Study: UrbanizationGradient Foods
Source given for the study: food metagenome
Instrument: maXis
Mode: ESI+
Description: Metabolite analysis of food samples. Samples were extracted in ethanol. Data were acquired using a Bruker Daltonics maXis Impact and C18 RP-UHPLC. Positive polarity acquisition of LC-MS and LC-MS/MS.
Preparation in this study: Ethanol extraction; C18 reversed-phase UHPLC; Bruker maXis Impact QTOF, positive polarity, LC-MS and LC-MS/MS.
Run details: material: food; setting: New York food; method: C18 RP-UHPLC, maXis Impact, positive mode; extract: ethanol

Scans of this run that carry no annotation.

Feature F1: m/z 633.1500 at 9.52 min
mz_array: [223.0663,224.0659,225.0429,225.0643,285.0118,286.0087,287.0066,299.0622,300.0634,301.0608,355.0688,356.0698,357.0691,361.0271,373.0988,630.4579,631.4755,633.1509]
intensity_array: [6,4,3,4,4,3,3,4,3,5,7,6,13,4,3,3,5,100]

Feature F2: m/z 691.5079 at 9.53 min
mz_array: [184.0743,353.2297,505.3545,596.4854,688.4670,689.4902,691.5114]
intensity_array: [11,6,7,5,19,19,100]

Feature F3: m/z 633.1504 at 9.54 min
mz_array: [223.0649,224.0616,225.0548,227.0402,285.0101,287.0074,299.0629,300.0623,301.0587,355.0708,356.0704,357.0690,358.0696,361.0271,372.1004,630.4587,631.4660,633.1503]
intensity_array: [13,5,7,4,8,8,8,3,9,12,11,22,6,3,3,4,7,100]

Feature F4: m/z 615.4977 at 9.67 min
mz_array: [121.1019,123.1183,135.1182,145.1060,147.1163,149.1326,199.1521,261.2176,263.2346,335.2614,489.3940,503.4124,523.4490,524.4530,597.4908,598.4883,613.4835,615.4987]
intensity_array: [7,7,14,11,9,6,8,9,6,11,6,6,8,7,12,6,15,100]

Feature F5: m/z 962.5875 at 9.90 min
mz_array: [337.2725,681.3441,682.3439,683.3632,684.3656,799.5317,962.5881]
intensity_array: [1,5,1,7,2,1,100]

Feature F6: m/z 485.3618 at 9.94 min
mz_array: [423.3199,424.3248,483.3509,485.3616]
intensity_array: [6,6,5,100]

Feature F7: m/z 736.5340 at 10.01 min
mz_array: [120.9610,133.1011,184.0740,359.2558,574.4988,575.5101,597.4882,598.4916,619.4675,620.4765,621.4758,717.4430,718.4525,733.5054,733.5523,734.4807,734.5314,736.5322]
intensity_array: [1,1,3,1,1,1,3,1,7,2,1,4,1,1,2,1,1,100]

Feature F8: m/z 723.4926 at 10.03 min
mz_array: [81.0714,148.9985,184.0730,239.2377,337.2751,507.3344,551.5032,552.5010,575.5026,576.5043,597.4831,598.4887,599.4963,600.5054,601.5206,602.5239,721.4912,723.4904]
intensity_array: [8,100,11,8,10,10,21,13,25,14,63,32,21,9,69,21,13,78]

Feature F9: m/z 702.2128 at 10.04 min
mz_array: [149.0468,184.0745,223.0648,225.0446,281.0531,285.0107,297.0826,299.0621,300.0623,355.0710,356.0726,357.0683,359.0285,360.0313,371.1017,429.0903,575.5048,576.5071]
intensity_array: [11,48,56,20,13,38,13,58,14,100,39,21,45,15,24,21,52,24]

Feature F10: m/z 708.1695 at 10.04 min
mz_array: [223.0659,224.0637,225.0631,285.0077,287.0057,299.0638,301.0593,356.0710,357.0687,358.0677,360.0264,361.0259,362.0272,375.0921,431.0861,432.0893,571.4717,708.1693]
intensity_array: [5,4,3,3,3,7,6,6,9,8,3,5,4,3,4,3,6,100]

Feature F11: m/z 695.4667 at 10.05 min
mz_array: [161.1317,173.0218,261.2196,335.2558,337.2726,523.4527,524.4527,541.4598,575.4990,597.4880,598.4882,599.5016,692.5168,693.5003,695.4634]
intensity_array: [5,4,7,7,6,11,5,11,8,100,44,15,6,22,29]

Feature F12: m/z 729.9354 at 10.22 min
mz_array: [123.1180,126.0550,138.0537,144.0681,183.0416,184.0749,186.0775,204.0880,263.2358,264.2702,265.2547,337.2749,339.2898,548.5413,549.5391,601.5171,602.5262,727.4643]
intensity_array: [10,25,12,21,13,37,24,38,14,68,11,12,19,16,13,100,51,10]
